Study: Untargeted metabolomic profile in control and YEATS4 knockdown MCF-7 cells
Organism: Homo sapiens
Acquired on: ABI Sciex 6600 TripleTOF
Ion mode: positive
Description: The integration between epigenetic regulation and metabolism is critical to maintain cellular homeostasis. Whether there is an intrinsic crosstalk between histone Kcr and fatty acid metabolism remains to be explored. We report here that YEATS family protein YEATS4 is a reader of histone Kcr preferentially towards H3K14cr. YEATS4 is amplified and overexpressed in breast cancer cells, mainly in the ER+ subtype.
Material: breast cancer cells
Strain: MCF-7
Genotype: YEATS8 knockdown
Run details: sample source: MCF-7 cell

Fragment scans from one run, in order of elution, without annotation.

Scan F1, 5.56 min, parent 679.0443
187.002 : 8 | 269.011 : 100 | 351.020 : 9 | 433.026 : 47 | 515.028 : 7

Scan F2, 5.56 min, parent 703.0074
128.957 : 9 | 187.002 : 4 | 269.013 : 12 | 292.973 : 100 | 374.981 : 43 | 433.026 : 4 | 456.987 : 37 | 538.995 : 16

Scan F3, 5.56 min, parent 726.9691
128.957 : 26 | 187.002 : 8 | 269.009 : 13 | 292.973 : 47 | 316.934 : 24 | 374.986 : 26 | 398.941 : 53 | 456.984 : 16 | 480.949 : 100 | 538.992 : 7 | 562.953 : 72 | 644.960 : 14

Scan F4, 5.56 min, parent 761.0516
187.002 : 6 | 269.009 : 72 | 351.020 : 12 | 433.023 : 100 | 515.035 : 63

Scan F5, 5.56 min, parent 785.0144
128.959 : 6 | 187.002 : 6 | 269.009 : 13 | 292.971 : 40 | 374.981 : 29 | 433.020 : 8 | 456.987 : 68 | 538.995 : 100 | 621.006 : 39 | 703.005 : 8

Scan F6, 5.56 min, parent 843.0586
269.009 : 11 | 351.017 : 5 | 433.026 : 37 | 515.032 : 100 | 597.035 : 11 | 679.048 : 5

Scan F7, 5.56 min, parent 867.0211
269.009 : 11 | 292.973 : 11 | 374.978 : 13 | 433.018 : 5 | 456.990 : 25 | 515.028 : 8 | 538.995 : 87 | 620.999 : 100 | 703.009 : 71 | 785.016 : 23

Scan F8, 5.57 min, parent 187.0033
104.998 : 100

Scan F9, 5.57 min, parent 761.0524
269.010 : 56 | 351.018 : 8 | 433.022 : 100 | 515.030 : 56

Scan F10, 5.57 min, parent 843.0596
269.010 : 10 | 351.011 : 4 | 433.022 : 34 | 515.027 : 100 | 597.036 : 10 | 679.042 : 5

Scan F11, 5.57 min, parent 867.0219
269.010 : 14 | 292.970 : 10 | 374.974 : 11 | 433.019 : 5 | 456.983 : 23 | 515.027 : 12 | 538.990 : 85 | 620.997 : 100 | 703.006 : 62 | 785.005 : 18

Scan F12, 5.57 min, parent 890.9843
187.003 : 7 | 269.003 : 22 | 292.975 : 11 | 398.931 : 6 | 456.980 : 15 | 480.938 : 10 | 538.993 : 20 | 562.954 : 37 | 620.993 : 32 | 644.961 : 90 | 685.956 : 8 | 703.003 : 12 | 726.969 : 100 | 727.466 : 4 | 767.982 : 23 | 785.001 : 6 | 808.976 : 51

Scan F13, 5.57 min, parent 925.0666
269.005 : 8 | 433.022 : 30 | 515.027 : 100 | 597.036 : 57 | 679.038 : 31 | 761.042 : 13 | 843.056 : 4

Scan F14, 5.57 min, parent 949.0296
269.008 : 11 | 433.016 : 6 | 456.983 : 7 | 515.020 : 6 | 538.986 : 18 | 621.000 : 58 | 703.006 : 88 | 785.009 : 100 | 867.018 : 41

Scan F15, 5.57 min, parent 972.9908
269.010 : 16 | 538.993 : 5 | 562.954 : 7 | 620.990 : 12 | 644.961 : 24 | 703.003 : 25 | 726.969 : 44 | 767.958 : 11 | 785.013 : 22 | 808.972 : 100 | 849.983 : 21 | 850.499 : 4 | 867.026 : 8 | 890.979 : 56 | 931.976 : 7 | 972.996 : 15

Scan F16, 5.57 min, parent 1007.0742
269.008 : 5 | 433.022 : 14 | 515.027 : 66 | 597.036 : 27 | 679.038 : 100 | 761.049 : 35 | 808.972 : 5 | 843.056 : 61 | 925.056 : 8

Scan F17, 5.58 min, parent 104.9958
40.030 : 100 | 40.988 : 86 | 43.016 : 86 | 43.907 : 86 | 46.063 : 100 | 50.995 : 86 | 51.906 : 86 | 52.910 : 86 | 55.080 : 86 | 59.072 : 86 | 60.080 : 86 | 61.010 : 86 | 61.959 : 86 | 62.930 : 100 | 64.019 : 100 | 64.901 : 86 | 66.980 : 86 | 69.072 : 86 | 72.007 : 86 | 72.911 : 86 | 75.885 : 86 | 79.997 : 100

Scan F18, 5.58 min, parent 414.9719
128.956 : 100 | 250.957 : 7

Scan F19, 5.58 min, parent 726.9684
104.995 : 5 | 128.956 : 22 | 186.997 : 7 | 234.923 : 9 | 269.012 : 11 | 292.970 : 7 | 316.933 : 33 | 398.940 : 68 | 480.948 : 100 | 562.947 : 72 | 644.965 : 18

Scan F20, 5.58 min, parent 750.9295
104.994 : 5 | 128.956 : 15 | 186.999 : 5 | 269.010 : 7 | 292.967 : 7 | 316.928 : 9 | 340.895 : 5 | 398.931 : 14 | 422.890 : 17 | 480.945 : 23 | 504.906 : 73 | 545.912 : 5 | 562.934 : 14 | 586.918 : 100 | 627.919 : 7 | 644.968 : 9 | 668.921 : 36

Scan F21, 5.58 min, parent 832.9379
128.956 : 12 | 186.999 : 4 | 269.010 : 10 | 422.896 : 4 | 504.906 : 15 | 586.908 : 68 | 627.922 : 5 | 668.914 : 100 | 709.913 : 15 | 750.930 : 66

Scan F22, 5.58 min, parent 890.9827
187.003 : 5 | 269.008 : 18 | 292.972 : 5 | 480.951 : 11 | 562.957 : 29 | 644.958 : 68 | 685.956 : 9 | 726.962 : 100 | 767.966 : 20 | 808.964 : 49 | 890.979 : 9

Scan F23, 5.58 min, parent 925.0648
269.010 : 6 | 433.022 : 44 | 515.030 : 100 | 597.033 : 64 | 679.038 : 31 | 761.049 : 16 | 843.056 : 6

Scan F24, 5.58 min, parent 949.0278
269.012 : 12 | 433.019 : 5 | 456.989 : 6 | 515.023 : 6 | 538.993 : 19 | 620.997 : 53 | 703.003 : 87 | 785.013 : 100 | 867.022 : 43 | 949.026 : 5

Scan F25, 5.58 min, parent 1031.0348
269.010 : 10 | 456.986 : 5 | 538.986 : 12 | 620.993 : 17 | 703.003 : 45 | 785.013 : 72 | 867.022 : 100 | 949.021 : 41 | 1031.040 : 7

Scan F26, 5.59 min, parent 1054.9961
269.010 : 8 | 644.965 : 6 | 703.014 : 8 | 726.969 : 17 | 785.005 : 10 | 808.972 : 35 | 849.966 : 6 | 850.474 : 5 | 867.013 : 17 | 890.984 : 100 | 931.980 : 30 | 932.478 : 9 | 949.021 : 10 | 972.991 : 91 | 973.495 : 9 | 1013.986 : 15 | 1014.500 : 6 | 1054.990 : 29

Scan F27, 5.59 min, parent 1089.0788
269.003 : 14 | 433.031 : 9 | 515.030 : 48 | 597.036 : 54 | 679.053 : 46 | 761.042 : 100 | 808.948 : 6 | 843.052 : 99 | 890.971 : 17 | 925.060 : 95 | 931.984 : 7 | 972.974 : 21 | 1007.061 : 26 | 1054.977 : 10 | 1089.068 : 10

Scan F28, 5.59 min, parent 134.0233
41.946 : 86 | 42.974 : 86 | 43.930 : 86 | 45.970 : 86 | 48.975 : 86 | 52.014 : 86 | 55.901 : 86 | 60.083 : 86 | 61.030 : 86 | 61.983 : 86 | 64.059 : 86 | 70.962 : 86 | 78.892 : 100 | 82.951 : 86 | 84.932 : 86 | 91.004 : 86 | 97.900 : 86 | 103.978 : 86 | 105.862 : 86 | 110.077 : 86 | 111.991 : 86 | 127.063 : 100

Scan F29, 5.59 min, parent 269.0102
104.995 : 100

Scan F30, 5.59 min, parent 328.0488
62.985 : 7 | 104.997 : 100 | 120.006 : 33 | 164.034 : 95

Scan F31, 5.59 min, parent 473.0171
62.984 : 35 | 104.994 : 5 | 120.005 : 5 | 144.986 : 24 | 164.032 : 21 | 187.003 : 13 | 226.993 : 100 | 269.010 : 11

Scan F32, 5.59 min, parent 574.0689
128.957 : 6 | 164.034 : 100 | 246.041 : 15 | 269.008 : 7 | 328.047 : 100

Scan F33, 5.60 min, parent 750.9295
128.957 : 18 | 186.999 : 5 | 292.975 : 5 | 422.902 : 17 | 504.906 : 82 | 586.916 : 100 | 627.909 : 10 | 668.918 : 40

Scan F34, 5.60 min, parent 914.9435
187.003 : 4 | 269.001 : 4 | 422.899 : 6 | 504.909 : 11 | 586.912 : 28 | 668.922 : 51 | 709.925 : 6 | 750.930 : 100 | 791.947 : 17 | 792.446 : 4 | 832.943 : 63 | 833.454 : 6 | 873.943 : 20

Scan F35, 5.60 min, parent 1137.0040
269.006 : 6 | 286.292 : 4 | 433.025 : 4 | 504.909 : 4 | 515.037 : 6 | 644.969 : 8 | 668.904 : 10 | 726.978 : 10 | 750.922 : 20 | 808.981 : 19 | 832.935 : 14 | 890.997 : 47 | 931.994 : 8 | 973.001 : 94 | 1013.987 : 31 | 1014.479 : 8 | 1055.005 : 100 | 1055.494 : 10 | 1095.981 : 13 | 1096.497 : 8 | 1107.484 : 6 | 1137.002 : 81

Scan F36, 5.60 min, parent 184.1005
42.000 : 29 | 45.035 : 67 | 46.048 : 29 | 47.968 : 29 | 53.003 : 29 | 53.975 : 29 | 55.973 : 29 | 58.071 : 29 | 59.073 : 33 | 64.087 : 29 | 64.979 : 29 | 71.076 : 29 | 76.902 : 29 | 77.873 : 29 | 78.040 : 29 | 80.980 : 29 | 98.982 : 33 | 100.887 : 33 | 102.094 : 100 | 106.948 : 29 | 109.054 : 33 | 125.021 : 67

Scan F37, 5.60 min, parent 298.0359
134.023 : 100

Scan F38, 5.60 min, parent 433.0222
104.995 : 100 | 187.001 : 84 | 269.008 : 6

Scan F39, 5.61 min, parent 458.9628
104.995 : 68 | 128.958 : 100 | 187.001 : 89 | 234.927 : 25 | 250.957 : 16 | 269.006 : 9 | 316.928 : 18

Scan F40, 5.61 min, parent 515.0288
104.995 : 19 | 187.003 : 81 | 269.010 : 100

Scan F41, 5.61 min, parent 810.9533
128.957 : 20 | 269.003 : 10 | 422.905 : 7 | 438.929 : 9 | 482.963 : 4 | 504.906 : 21 | 520.941 : 22 | 562.964 : 4 | 564.964 : 7 | 586.919 : 48 | 602.954 : 15 | 605.832 : 4 | 627.916 : 8 | 644.944 : 4 | 646.955 : 10 | 668.915 : 100 | 684.933 : 14 | 687.820 : 4 | 709.932 : 6 | 728.968 : 6 | 750.938 : 23 | 766.978 : 6

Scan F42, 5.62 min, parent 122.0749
42.034 : 100 | 43.005 : 29 | 43.952 : 29 | 44.059 : 29 | 47.985 : 29 | 50.913 : 29 | 51.027 : 29 | 54.035 : 67 | 54.938 : 29 | 56.055 : 33 | 58.065 : 29 | 60.889 : 29 | 61.051 : 29 | 62.064 : 29 | 64.022 : 29 | 64.962 : 29 | 65.977 : 29 | 69.984 : 29 | 74.065 : 29 | 80.052 : 33 | 81.052 : 33 | 85.899 : 29

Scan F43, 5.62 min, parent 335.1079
71.912 : 2 | 75.097 : 2 | 84.892 : 2 | 108.990 : 2 | 125.909 : 2 | 128.960 : 9 | 130.963 : 5 | 132.004 : 2 | 150.049 : 2 | 164.928 : 2 | 173.032 : 2 | 203.062 : 9 | 247.254 : 2 | 271.071 : 2 | 273.768 : 2 | 278.791 : 2 | 292.899 : 2 | 296.051 : 2 | 305.087 : 2 | 308.077 : 2 | 317.099 : 4 | 335.111 : 100

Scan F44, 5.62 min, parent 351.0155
104.995 : 100 | 187.001 : 10

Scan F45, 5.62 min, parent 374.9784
104.997 : 7 | 128.958 : 100

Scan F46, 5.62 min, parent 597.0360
104.994 : 5 | 187.001 : 18 | 269.008 : 100 | 433.020 : 6

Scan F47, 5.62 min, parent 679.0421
128.957 : 6 | 187.000 : 7 | 269.011 : 100 | 316.939 : 12 | 351.014 : 31 | 398.941 : 11 | 433.023 : 59 | 480.940 : 5 | 515.038 : 18

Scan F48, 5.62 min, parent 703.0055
128.960 : 13 | 269.013 : 5 | 292.973 : 100 | 374.975 : 60 | 456.987 : 56 | 538.988 : 29

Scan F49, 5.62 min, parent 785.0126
128.958 : 26 | 292.976 : 75 | 374.978 : 53 | 456.984 : 89 | 538.998 : 100 | 620.988 : 53 | 703.001 : 11

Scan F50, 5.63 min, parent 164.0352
62.983 : 100

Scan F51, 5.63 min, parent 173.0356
40.921 : 43 | 41.048 : 43 | 41.990 : 43 | 43.058 : 43 | 44.994 : 43 | 47.015 : 43 | 48.008 : 43 | 48.903 : 43 | 50.989 : 43 | 52.011 : 43 | 54.057 : 50 | 55.949 : 43 | 59.891 : 43 | 62.984 : 100 | 70.069 : 50 | 91.976 : 50 | 101.133 : 43 | 102.100 : 43 | 103.075 : 43 | 125.072 : 50 | 128.027 : 50 | 173.036 : 100

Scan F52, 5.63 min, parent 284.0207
120.007 : 100

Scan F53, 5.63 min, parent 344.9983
104.994 : 100 | 128.960 : 9 | 141.987 : 11 | 262.996 : 5

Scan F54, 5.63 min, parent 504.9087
128.958 : 20 | 234.926 : 16 | 316.921 : 7 | 340.898 : 100 | 382.997 : 4 | 422.906 : 12

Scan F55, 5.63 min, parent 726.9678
104.994 : 10 | 120.004 : 10 | 128.958 : 20 | 164.036 : 10 | 205.872 : 5 | 234.930 : 5 | 254.290 : 5 | 267.979 : 5 | 268.129 : 5 | 316.936 : 45 | 355.778 : 10 | 356.929 : 24 | 398.949 : 74 | 438.933 : 15 | 459.017 : 15 | 480.946 : 84 | 543.887 : 10 | 560.920 : 10 | 562.956 : 100 | 603.287 : 10 | 606.983 : 10 | 644.988 : 15

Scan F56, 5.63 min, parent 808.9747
74.009 : 15 | 128.954 : 23 | 310.905 : 8 | 316.941 : 15 | 356.308 : 8 | 398.941 : 23 | 451.031 : 8 | 480.934 : 53 | 489.963 : 8 | 506.801 : 8 | 514.461 : 8 | 520.901 : 8 | 560.987 : 23 | 562.952 : 100 | 626.896 : 15 | 639.216 : 15 | 642.938 : 15 | 644.956 : 86 | 667.256 : 15 | 689.005 : 15 | 726.979 : 51 | 746.867 : 15

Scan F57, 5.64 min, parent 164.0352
43.018 : 4 | 58.067 : 5 | 62.983 : 100

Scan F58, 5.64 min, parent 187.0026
62.981 : 8 | 104.994 : 100 | 128.960 : 5

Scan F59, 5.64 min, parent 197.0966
66.089 : 29 | 66.980 : 29 | 69.046 : 29 | 70.955 : 33 | 71.070 : 29 | 81.048 : 33 | 82.057 : 33 | 83.061 : 33 | 104.995 : 100 | 108.909 : 33 | 120.157 : 29 | 123.957 : 33 | 129.868 : 29 | 131.156 : 29 | 134.074 : 29 | 135.901 : 29 | 136.015 : 29 | 138.065 : 29 | 139.045 : 29 | 140.059 : 29 | 141.884 : 29 | 152.077 : 67

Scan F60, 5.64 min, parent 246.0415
62.981 : 87 | 120.006 : 100 | 164.034 : 85

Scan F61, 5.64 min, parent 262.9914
60.978 : 9 | 62.987 : 18 | 84.019 : 9 | 101.970 : 9 | 104.995 : 100 | 120.006 : 46 | 121.009 : 9 | 122.007 : 9 | 128.955 : 9 | 155.943 : 9 | 162.105 : 9 | 164.036 : 37 | 166.171 : 9 | 183.227 : 8 | 183.952 : 8 | 186.799 : 8 | 187.809 : 8 | 188.911 : 8 | 211.099 : 9 | 221.139 : 9 | 232.084 : 9 | 257.956 : 9

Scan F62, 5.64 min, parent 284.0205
120.006 : 100

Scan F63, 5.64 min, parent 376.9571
120.006 : 4 | 128.955 : 100 | 234.927 : 19
